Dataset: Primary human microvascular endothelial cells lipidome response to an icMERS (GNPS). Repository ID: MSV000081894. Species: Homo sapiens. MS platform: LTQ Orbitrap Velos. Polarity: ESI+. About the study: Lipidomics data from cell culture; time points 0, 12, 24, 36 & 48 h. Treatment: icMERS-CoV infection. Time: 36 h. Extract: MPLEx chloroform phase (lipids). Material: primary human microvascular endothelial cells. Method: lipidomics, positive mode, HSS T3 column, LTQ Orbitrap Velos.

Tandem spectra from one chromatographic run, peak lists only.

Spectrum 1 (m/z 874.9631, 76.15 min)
300.3112;0.04,
356.4398;0.05,
357.4022;0.02,
575.6913;0.05,
576.5796;0.06,
577.4749;0.03,
578.6163;0.02,
590.7404;0.04,
601.6097;0.02,
602.5231;0.05,
603.6644;0.02,
604.6536;0.03,
619.8335;0.03,
690.7865;0.03,
829.9475;0.05,
856.9847;0.11,
858.0679;0.32,
858.9792;1.00

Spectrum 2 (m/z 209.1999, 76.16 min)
139.1585;0.21,
149.0965;0.97,
167.0962;0.58,
191.0562;1.00

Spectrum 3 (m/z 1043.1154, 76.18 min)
687.6937;0.03,
969.2144;0.09,
990.1705;0.13,
1007.2697;0.06,
1008.1696;1.00,
1025.2104;0.16,
1026.2008;0.29

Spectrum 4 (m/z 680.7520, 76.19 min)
356.3874;0.47,
357.3903;1.00,
358.3932;0.52,
680.7571;0.03

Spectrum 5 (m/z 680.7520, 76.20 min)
357.4250;1.00,
358.4118;0.52

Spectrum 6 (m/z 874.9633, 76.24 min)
575.5593;0.14,
577.5891;0.03,
590.7560;0.02,
601.6757;0.05,
603.6269;0.05,
618.7333;0.02,
689.7932;0.04,
829.0107;0.04,
839.9324;0.04,
857.0114;0.32,
858.0126;1.00

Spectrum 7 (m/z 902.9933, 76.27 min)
590.6970;0.10,
591.7614;0.07,
601.6293;0.03,
603.5233;0.20,
646.7924;0.06,
647.7960;0.03,
885.1764;0.40,
885.9871;1.00

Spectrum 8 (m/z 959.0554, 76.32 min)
267.3137;0.02,
603.6731;0.03,
659.6417;0.04,
899.0461;0.04,
923.0708;0.02,
924.0928;0.10,
939.9842;0.06,
941.1917;0.33,
942.0435;1.00

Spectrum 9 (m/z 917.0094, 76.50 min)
562.7198;0.02,
590.7925;0.02,
617.6072;0.02,
618.7508;0.04,
843.3036;0.03,
861.9141;0.02,
883.1432;0.03,
898.9537;0.08,
900.0659;0.39,
900.9943;1.00

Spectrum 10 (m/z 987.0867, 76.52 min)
123.0338;0.06,
191.0917;0.06,
211.7878;0.06,
229.1722;0.06,
259.1709;0.05,
585.3427;0.06,
636.0657;0.06,
987.0844;1.00

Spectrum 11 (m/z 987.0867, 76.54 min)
300.3631;0.05,
608.8306;0.03,
631.4857;0.05,
659.6539;0.06,
687.7934;0.07,
845.0461;0.02,
952.1330;0.05,
955.1362;0.03,
958.8608;0.02,
968.9843;0.35,
970.0061;1.00

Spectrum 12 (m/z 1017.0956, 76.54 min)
96.9744;0.10,
123.9281;0.09,
173.0951;0.16,
201.1268;1.00,
259.2052;0.26,
294.3349;0.09,
302.3091;0.10,
343.6773;0.10,
520.6909;0.09,
591.2148;0.09,
743.3777;0.09,
846.0148;0.10,
858.9525;0.12

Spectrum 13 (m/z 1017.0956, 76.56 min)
964.1998;0.03,
982.1621;0.03,
999.2411;0.09,
1000.1193;1.00,
1017.1061;0.17

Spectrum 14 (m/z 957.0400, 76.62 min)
631.7226;0.02,
655.7181;0.03,
657.7675;0.02,
859.1093;0.04,
921.2438;0.03,
922.0594;0.18,
938.2621;0.02,
939.1163;0.27,
940.0497;1.00

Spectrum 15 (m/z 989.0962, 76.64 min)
356.4292;0.06,
372.1888;0.04,
606.7596;0.06,
632.6826;0.05,
633.7654;0.11,
687.9083;0.06,
689.9227;0.16,
715.7598;0.06,
717.6756;0.08,
732.7583;0.06,
860.5202;0.08,
926.0519;0.08,
933.0121;0.05,
947.8566;0.05,
953.2922;0.05,
954.1295;0.09,
971.0206;0.52,
972.0750;1.00

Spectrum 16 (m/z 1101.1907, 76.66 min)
411.4017;0.03,
687.8749;0.05,
689.7241;0.07,
715.6822;0.10,
717.7106;0.08,
799.8295;0.04,
801.8812;0.11,
843.9628;0.05,
1022.2012;0.03,
1038.2025;0.12,
1043.4727;0.03,
1045.1260;0.07,
1046.1637;0.04,
1047.3439;0.04,
1048.3182;0.17,
1066.1022;0.94,
1083.2585;0.56,
1084.2152;1.00

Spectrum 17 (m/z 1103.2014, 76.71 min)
1048.1735;0.03,
1067.2360;0.12,
1068.2440;0.07,
1085.2360;1.00,
1086.3073;0.06

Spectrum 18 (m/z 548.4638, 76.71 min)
94.8929;0.17,
119.1565;0.22,
241.1980;0.17,
322.9234;0.19,
490.3315;1.00

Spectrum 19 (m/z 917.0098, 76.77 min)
617.6282;0.03,
871.0390;0.04,
898.5398;0.11,
899.1935;0.26,
900.0310;1.00

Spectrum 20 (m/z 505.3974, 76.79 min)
282.9750;0.08,
291.3441;0.12,
309.3541;0.13,
311.2976;0.16,
323.2360;0.09,
363.4409;0.12,
370.4108;0.10,
417.1454;0.12,
446.2249;0.07,
460.9637;0.10,
469.3969;0.16,
470.2951;0.12,
471.2057;0.08,
473.7407;0.22,
478.4943;0.08,
487.4181;1.00,
488.4428;0.22,
496.9536;0.37

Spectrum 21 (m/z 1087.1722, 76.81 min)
1013.3252;0.04,
1024.4071;0.03,
1031.2881;0.04,
1034.2701;0.17,
1051.6088;0.12,
1052.2533;1.00,
1069.4724;0.25,
1070.2870;0.63

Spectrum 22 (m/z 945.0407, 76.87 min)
899.0993;0.02,
926.5033;0.04,
927.2498;0.22,
928.0659;1.00,
928.6675;0.03

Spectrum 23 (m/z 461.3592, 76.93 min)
85.1055;0.38,
141.0826;0.73,
149.0075;0.08,
155.1042;0.61,
167.0553;0.03,
289.0938;1.00,
303.0966;0.76,
307.1392;0.38,
321.2479;0.31,
443.4265;0.08,
444.5092;0.03

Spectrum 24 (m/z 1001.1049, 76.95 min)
356.4221;0.03,
655.6707;0.04,
681.7644;0.03,
814.9180;0.04,
846.9352;0.04,
888.3802;0.04,
902.9361;0.06,
943.0803;0.04,
947.8565;0.03,
959.2192;0.03,
965.1456;0.03,
966.1580;0.25,
967.2855;0.04,
982.4727;0.05,
983.1039;0.51,
984.1877;1.00,
991.8854;0.06,
1001.1194;0.89

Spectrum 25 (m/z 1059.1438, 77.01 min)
122.9192;0.40,
139.1129;0.37,
179.8927;0.39,
201.1277;1.00,
220.9282;0.36,
248.7412;0.33,
323.8623;0.33,
360.3397;0.43,
423.0466;0.38,
439.2787;0.43,
450.8320;0.38,
512.1163;0.42,
533.7283;0.40,
670.2737;0.48,
702.6270;0.39,
885.1947;0.36

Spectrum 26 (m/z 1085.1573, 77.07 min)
832.6824;0.03,
1011.2653;0.04,
1032.1910;0.17,
1049.4169;0.08,
1050.1522;1.00,
1067.1975;0.19,
1068.2301;0.40

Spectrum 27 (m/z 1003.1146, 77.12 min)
301.3338;0.07,
328.4066;0.08,
330.3316;0.07,
482.4725;0.08,
583.6826;0.06,
737.2113;0.06,
789.5338;0.13,
843.4832;0.08,
847.9114;0.07,
895.8799;0.11,
904.8949;0.08,
911.0579;0.07,
960.9995;0.06,
967.4855;0.13,
968.1219;0.16,
983.2371;0.08,
985.3277;0.58,
986.1382;1.00

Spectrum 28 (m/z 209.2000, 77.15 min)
149.0113;1.00,
167.0336;0.47,
189.8723;0.04,
191.1448;0.63,
206.1698;0.03

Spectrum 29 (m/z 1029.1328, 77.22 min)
195.2273;0.02,
223.2794;0.03,
251.3029;0.03,
253.1021;0.05,
272.2565;0.03,
309.3667;0.02,
370.8684;0.05,
903.9448;0.02,
930.1024;0.02,
971.1743;0.04,
983.5367;0.06,
993.1378;0.05,
994.1488;0.11,
1010.3143;0.08,
1011.3386;0.38,
1012.1852;1.00

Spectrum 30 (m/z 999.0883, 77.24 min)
491.6775;0.03,
674.9567;0.03,
716.1838;0.03,
729.5680;0.03,
746.8495;0.03,
771.8500;0.03,
813.9788;0.03,
901.1806;0.14,
941.0035;0.04,
943.1332;0.04,
957.1434;0.03,
963.1653;0.10,
964.0872;0.17,
965.2616;0.04,
979.1597;0.03,
981.1318;0.51,
982.1394;1.00,
983.6965;0.04

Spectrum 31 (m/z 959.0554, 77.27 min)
646.8489;0.23,
647.8314;0.15,
924.1642;0.04,
941.1526;0.49,
942.1843;1.00

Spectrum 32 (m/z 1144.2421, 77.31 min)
251.3179;0.03,
537.4375;0.03,
551.7455;0.05,
559.2032;0.03,
890.7164;0.03,
892.6771;0.11,
893.7391;0.05,
962.1960;0.04,
1047.3207;0.03,
1088.3322;0.07,
1089.4645;0.04,
1090.1571;0.28,
1092.1646;0.05,
1108.5292;0.03,
1109.4196;0.07,
1110.5826;0.03,
1114.4253;0.03,
1127.3341;1.00

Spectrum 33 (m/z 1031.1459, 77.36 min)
239.2911;0.03,
356.3828;0.14,
506.5851;0.04,
638.4449;0.03,
683.6870;0.03,
701.9494;0.04,
707.7653;0.04,
762.9161;0.04,
849.4761;0.05,
862.8491;0.03,
950.3237;0.03,
968.2203;0.06,
995.8463;0.05,
997.1442;0.05,
1003.1960;0.03,
1011.2238;0.04,
1013.0690;0.27,
1014.1086;1.00

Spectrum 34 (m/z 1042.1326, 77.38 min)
632.7914;0.04,
664.8600;0.03,
687.7803;0.06,
715.8939;0.07,
831.8546;0.05,
885.5175;0.04,
929.7983;0.04,
952.2003;0.04,
965.0262;0.06,
972.9888;0.04,
990.1196;0.03,
997.2507;0.04,
1001.2425;0.08,
1007.4582;0.16,
1008.2541;0.40,
1011.0608;0.04,
1025.1724;0.73,
1026.2360;1.00

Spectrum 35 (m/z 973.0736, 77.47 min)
357.1523;0.07,
635.7070;0.13,
649.7627;0.07,
664.8351;0.12,
673.8149;0.08,
689.9408;0.12,
705.7492;0.08,
818.9756;0.11,
836.0510;0.11,
882.6278;0.12,
913.2383;0.14,
915.0308;0.08,
929.1559;0.08,
939.1578;0.11,
941.4554;0.11,
955.1006;0.59,
956.0892;1.00,
956.8134;0.10

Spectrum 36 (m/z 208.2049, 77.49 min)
100.1116;0.01,
208.2051;1.00

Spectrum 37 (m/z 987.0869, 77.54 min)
223.1687;0.03,
267.0843;0.04,
356.3607;0.03,
534.6721;0.02,
631.6682;0.04,
659.6789;0.10,
687.7784;0.05,
688.7161;0.02,
941.2542;0.03,
967.6705;0.02,
969.0341;0.27,
970.0971;1.00

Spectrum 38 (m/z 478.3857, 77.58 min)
102.0816;0.09,
168.0567;0.12,
268.1666;0.12,
279.0922;0.06,
291.2062;0.08,
307.1966;0.08,
337.4056;0.06,
352.3483;0.07,
363.2012;0.06,
377.3377;0.09,
391.0365;0.07,
404.2493;0.07,
418.3871;0.10,
420.2953;0.18,
421.2581;0.14,
443.4626;0.11,
460.3672;1.00,
461.3481;0.66

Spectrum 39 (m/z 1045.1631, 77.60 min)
606.5864;0.06,
661.9312;0.05,
703.7836;0.06,
800.7946;0.06,
807.2341;0.06,
829.2019;0.05,
848.6844;0.05,
930.9466;0.05,
964.1837;0.06,
982.2068;0.09,
999.5583;0.08,
1000.7065;0.07,
1005.2147;0.11,
1006.1805;0.06,
1010.0979;0.16,
1025.1531;0.13,
1027.1228;0.44,
1028.1710;1.00

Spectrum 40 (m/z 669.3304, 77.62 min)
181.1956;0.03,
277.2961;0.09,
283.3251;0.05,
295.2388;0.55,
339.8842;0.16,
437.4867;0.02,
535.9279;0.02,
538.6333;0.04,
550.7637;0.03,
552.6323;0.31,
566.4000;0.02,
608.3131;0.02,
611.4733;0.03,
650.8052;0.07,
652.1919;1.00

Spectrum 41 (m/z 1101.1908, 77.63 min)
116.9980;0.64,
137.0676;0.72,
201.1254;0.75,
247.0015;0.65,
313.3670;0.68,
434.6746;0.80,
506.6027;0.68,
592.0295;1.00,
610.6068;0.63,
652.9571;0.71,
730.8697;0.66,
830.2549;0.68,
995.9890;0.74,
1023.0537;0.66

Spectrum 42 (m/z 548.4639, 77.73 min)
95.0840;0.13,
124.0925;0.13,
132.9704;0.13,
273.8435;0.12,
366.7479;0.11,
490.3330;1.00,
496.9084;0.14

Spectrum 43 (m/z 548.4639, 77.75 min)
179.1253;0.08,
225.2839;0.04,
306.1821;0.05,
313.2516;0.16,
377.3073;0.04,
399.4298;0.07,
411.4975;0.05,
436.3264;0.05,
461.1838;0.06,
475.4999;0.04,
490.3261;1.00,
491.3258;0.07,
492.5878;0.04,
501.4253;0.06,
507.7146;0.04,
530.5516;0.27,
531.4543;0.36,
532.5615;0.08

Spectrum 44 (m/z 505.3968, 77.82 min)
123.1398;0.12,
181.0572;0.18,
216.1758;0.21,
291.3031;0.16,
321.3517;0.12,
345.4138;0.16,
348.2033;0.14,
414.7841;0.12,
434.2812;0.14,
445.1429;0.16,
446.2000;0.12,
447.4073;0.18,
449.5160;0.19,
469.3268;0.14,
487.5197;1.00,
488.4065;0.60,
489.1920;0.22,
497.2744;0.78

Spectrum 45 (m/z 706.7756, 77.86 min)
282.2900;0.40,
283.3515;0.05,
296.2890;0.08,
300.3515;0.06,
338.3643;0.68,
339.3818;0.10,
352.3452;0.11,
538.6184;0.18,
548.6078;0.37,
549.6951;0.06,
576.7076;1.00,
577.6815;0.31,
578.6561;0.30,
579.7416;0.08,
594.7131;0.20,
595.7438;0.05,
618.7523;0.11,
662.7767;0.05

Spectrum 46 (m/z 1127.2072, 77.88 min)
1034.1694;0.03,
1053.1791;0.06,
1074.1979;0.19,
1091.2476;0.11,
1092.2340;1.00,
1093.0206;0.02,
1109.3132;0.24,
1110.2794;0.66

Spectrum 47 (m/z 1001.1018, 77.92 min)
511.7367;0.04,
552.7320;0.04,
562.4423;0.03,
576.5925;0.03,
607.0501;0.03,
619.6474;0.03,
649.7988;0.03,
651.4351;0.04,
746.9742;0.05,
916.9406;0.03,
941.4560;0.04,
943.0012;0.04,
955.3781;0.02,
966.0740;0.12,
971.2570;0.03,
983.1166;0.51,
984.1852;1.00,
985.1623;0.06

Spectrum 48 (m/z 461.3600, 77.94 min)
83.0829;0.07,
85.1079;0.38,
97.1275;0.03,
99.0456;0.46,
113.0786;0.06,
139.9223;0.02,
141.1220;0.80,
149.1011;0.11,
155.1152;0.64,
167.1189;0.03,
287.8441;0.03,
289.0943;1.00,
303.1016;0.85,
307.1269;0.35,
321.2080;0.32,
403.3337;0.03,
443.3456;0.03,
444.3350;0.04

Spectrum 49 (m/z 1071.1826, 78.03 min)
225.2694;0.05,
253.3033;0.09,
295.2730;0.04,
323.3746;0.05,
370.3363;0.03,
565.3045;0.04,
604.8053;0.03,
715.7667;0.04,
718.1615;0.03,
769.6998;0.04,
882.1771;0.03,
911.1305;0.04,
958.9504;0.05,
1028.8920;0.03,
1036.2085;0.12,
1052.3815;0.13,
1053.3618;0.31,
1054.2023;1.00

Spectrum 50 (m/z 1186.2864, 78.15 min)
299.1830;0.02,
779.7217;0.02,
850.3961;0.02,
867.2815;0.03,
913.8852;0.03,
925.2015;0.04,
935.1951;0.03,
1108.6152;0.03,
1127.3817;0.03,
1129.8203;0.04,
1132.1366;0.10,
1134.6718;0.03,
1138.3728;0.07,
1150.8906;0.03,
1152.0497;0.15,
1169.3827;1.00,
1170.4558;0.07,
1186.2742;0.07

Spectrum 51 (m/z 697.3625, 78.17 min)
305.2298;0.18,
311.3736;0.09,
323.2966;1.00,
339.9827;0.26,
347.1028;0.03,
352.4288;0.03,
391.3355;0.03,
552.7765;0.04,
580.6319;0.23,
608.4962;0.03,
638.6338;0.03,
639.7040;0.10,
662.5317;0.03,
678.0711;0.05,
678.8179;0.09,
679.7384;0.32,
680.3811;0.79,
689.8412;0.04

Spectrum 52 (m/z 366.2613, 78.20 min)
128.1632;0.02,
157.0437;0.04,
179.1351;0.05,
180.0309;0.03,
197.1101;0.07,
200.0640;0.03,
211.2325;0.05,
233.0888;0.02,
278.1210;0.04,
283.7740;0.04,
308.9585;1.00,
313.3358;0.02,
320.1997;0.04,
331.3040;0.07,
340.1121;0.29,
348.4022;0.29,
349.3760;0.47,
350.0400;0.04

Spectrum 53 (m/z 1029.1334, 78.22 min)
197.0694;0.02,
211.1672;0.02,
225.2271;0.04,
407.4245;0.03,
701.5586;0.03,
757.7651;0.03,
908.1117;0.02,
968.8422;0.03,
983.1668;0.04,
993.1457;0.02,
994.1218;0.03,
999.1483;0.03,
1009.7931;0.05,
1010.7826;0.18,
1011.5717;0.45,
1012.1787;1.00

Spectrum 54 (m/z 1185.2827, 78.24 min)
435.6749;0.10,
688.7000;0.17,
695.7134;0.09,
763.7074;0.09,
820.9167;0.16,
1054.3910;0.12,
1061.2386;0.12,
1109.2609;0.31,
1125.4584;0.10,
1126.0654;0.10,
1129.3329;0.11,
1150.4479;0.44,
1157.5746;0.13,
1167.4269;1.00,
1168.3828;0.52,
1169.0048;0.13,
1170.7168;0.10,
1183.3944;0.23

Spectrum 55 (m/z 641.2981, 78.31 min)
249.3114;0.04,
340.0796;0.21,
441.3347;0.02,
524.6577;0.09,
583.6045;0.02,
595.3101;0.03,
622.7036;0.08,
624.1861;1.00,
633.0002;0.03

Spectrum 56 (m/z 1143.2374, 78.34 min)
1108.4105;0.03,
1125.5696;0.10,
1126.2935;1.00

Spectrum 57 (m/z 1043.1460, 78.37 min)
667.3500;0.08,
687.8787;0.14,
715.7959;0.10,
730.7589;0.07,
773.1857;0.05,
816.9775;0.05,
915.0590;0.09,
919.1927;0.06,
936.2039;0.06,
983.3942;0.07,
985.0634;0.10,
999.1962;0.06,
1000.6403;0.10,
1007.2832;0.06,
1008.2090;0.10,
1011.0108;0.09,
1025.3905;0.99,
1026.2314;1.00

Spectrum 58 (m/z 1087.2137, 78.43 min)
245.2148;0.16,
356.4083;0.23,
368.2513;0.10,
592.8129;0.10,
608.8244;0.13,
629.3206;0.25,
651.7251;0.13,
726.7077;0.10,
891.1219;0.16,
966.2515;0.11,
970.1028;0.11,
994.1843;0.13,
1008.1849;0.12,
1018.4613;0.10,
1052.2067;0.28,
1068.5139;0.30,
1069.3456;1.00,
1070.2228;0.93

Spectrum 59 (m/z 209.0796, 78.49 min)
139.1485;0.10,
149.0170;1.00,
166.9728;0.54,
168.1153;0.03,
182.1956;0.08,
191.0056;0.94

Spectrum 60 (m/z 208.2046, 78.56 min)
100.1116;0.01,
208.2051;1.00
